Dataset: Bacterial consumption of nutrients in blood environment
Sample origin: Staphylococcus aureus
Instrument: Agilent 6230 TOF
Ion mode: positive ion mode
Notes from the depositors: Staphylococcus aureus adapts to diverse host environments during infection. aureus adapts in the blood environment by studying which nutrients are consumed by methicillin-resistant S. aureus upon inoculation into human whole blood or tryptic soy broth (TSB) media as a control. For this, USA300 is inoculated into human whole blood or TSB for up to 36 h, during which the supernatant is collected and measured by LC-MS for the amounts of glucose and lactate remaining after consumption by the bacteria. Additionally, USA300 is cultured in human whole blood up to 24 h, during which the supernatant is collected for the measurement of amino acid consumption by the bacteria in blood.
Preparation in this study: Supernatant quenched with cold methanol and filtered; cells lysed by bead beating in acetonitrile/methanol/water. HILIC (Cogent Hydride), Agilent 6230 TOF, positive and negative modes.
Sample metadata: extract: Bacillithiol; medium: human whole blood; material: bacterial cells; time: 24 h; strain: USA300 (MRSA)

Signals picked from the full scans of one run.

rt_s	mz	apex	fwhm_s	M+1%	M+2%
384	671.375	1.2e4	12	34	-
386	504.341	1.1e4	11	34	-
387	133.080	3.0e4	23	-	-
387	222.049	2.4e4	21	12	-
387	312.020	2.2e4	22	-	-
387	290.038	1.5e4	23	-	-
387	516.302	9.9e3	6	-	-
387	719.939	7.9e3	22	-	-
388	212.104	2.4e4	22	17	-
388	244.031	1.5e4	24	-	-
388	285.133	1.3e4	14	-	-
388	263.161	1.0e4	10	-	-
388	515.981	1.0e4	23	-	-
388	217.062	9.0e3	14	-	-
388	583.967	8.6e3	23	-	-
389	195.089	4.9e4	23	-	-
389	176.042	3.4e4	23	-	-
389	385.295	1.2e4	163	-	-
389	447.994	1.2e4	21	-	-
389	538.398	1.2e4	69	-	-
389	263.156	1.0e4	8	-	-
390	170.035	1.2e4	21	-	-
390	608.880	1.1e4	73	-	-
391	380.007	1.4e4	22	-	-
392	537.398	2.8e4	72	-	-
393	124.072	2.2e4	127	-	-
393	108.042	1.4e4	109	-	-
393	619.440	9.9e3	72	42	-
394	540.893	9.4e3	72	-	-
395	103.088	1.5e4	73	-	-
395	429.322	1.3e4	87	-	-
396	559.521	2.1e4	72	42	-
397	575.419	1.2e4	72	-	-
397	169.087	1.2e4	120	-	-
398	62.061	3.2e4	70	-	-
398	457.352	9.5e3	102	-	-
399	147.075	1.4e4	82	-	-
399	406.334	8.0e3	73	-	-
400	399.311	3.4e4	89	-	-
400	133.007	1.4e4	79	-	-
401	305.165	1.0e4	84	-	-
401	413.320	8.7e3	30	-	-
402	355.286	1.9e4	79	-	-
403	207.064	3.7e4	91	-	-
403	255.982	1.8e4	21	-	-
403	531.390	1.5e4	74	-	-
403	342.052	9.7e3	15	-	-
403	210.115	8.6e3	34	-	-
403	501.378	7.8e3	87	47	-
404	252.082	4.4e4	14	-	-
404	76.039	3.7e4	24	-	-
404	120.003	1.6e4	22	-	-
404	391.957	1.2e4	19	-	-
404	274.069	1.2e4	13	-	-
404	517.371	7.8e3	75	-	-
405	459.944	1.3e4	20	-	-
405	527.932	1.3e4	19	-	-
405	230.101	1.1e4	14	-	-
405	141.088	1.1e4	77	-	-
405	323.970	1.1e4	20	-	-
405	799.878	9.1e3	20	-	-
405	663.905	8.6e3	20	-	-
406	498.223	1.9e4	15	19	-
406	111.043	1.1e4	122	-	-
406	532.217	1.0e4	12	50	-
407	837.468	2.4e4	17	46	-
407	731.892	8.9e3	20	-	-
407	867.863	8.8e3	19	-	-
408	74.062	2.5e4	95	-	-
408	430.243	1.5e4	24	-	-
408	595.918	1.1e4	19	-	-
408	679.506	8.6e3	10	-	-
409	60.071	5.0e4	32	-	-
409	261.136	1.3e4	88	-	-
409	150.078	1.3e4	28	-	-
409	504.344	1.0e4	25	-	-
409	125.061	9.0e3	100	-	-
409	498.724	8.7e3	14	-	-
410	167.095	1.0e4	28	-	-
410	134.079	9.3e3	35	-	-
411	82.034	4.9e4	162	-	-
411	152.070	2.6e4	162	-	-
411	217.108	1.7e4	91	-	-
413	854.813	1.0e4	12	-	-
414	202.184	4.5e4	15	-	-
414	650.853	1.3e4	24	-	-
414	786.826	1.0e4	15	-	-
414	922.800	7.9e3	14	-	-
415	582.867	1.6e4	28	-	-
415	718.839	1.2e4	16	-	-
415	165.113	9.0e3	17	-	-
416	83.060	4.1e4	42	-	-
416	514.880	2.0e4	32	-	-
416	170.036	1.2e4	16	-	-
417	378.906	3.3e4	40	-	-
417	446.893	2.6e4	39	-	-
417	88.111	1.4e4	85	-	-
417	152.024	1.1e4	17	-	-
417	802.799	9.0e3	31	-	-
417	870.787	8.2e3	29	-	-
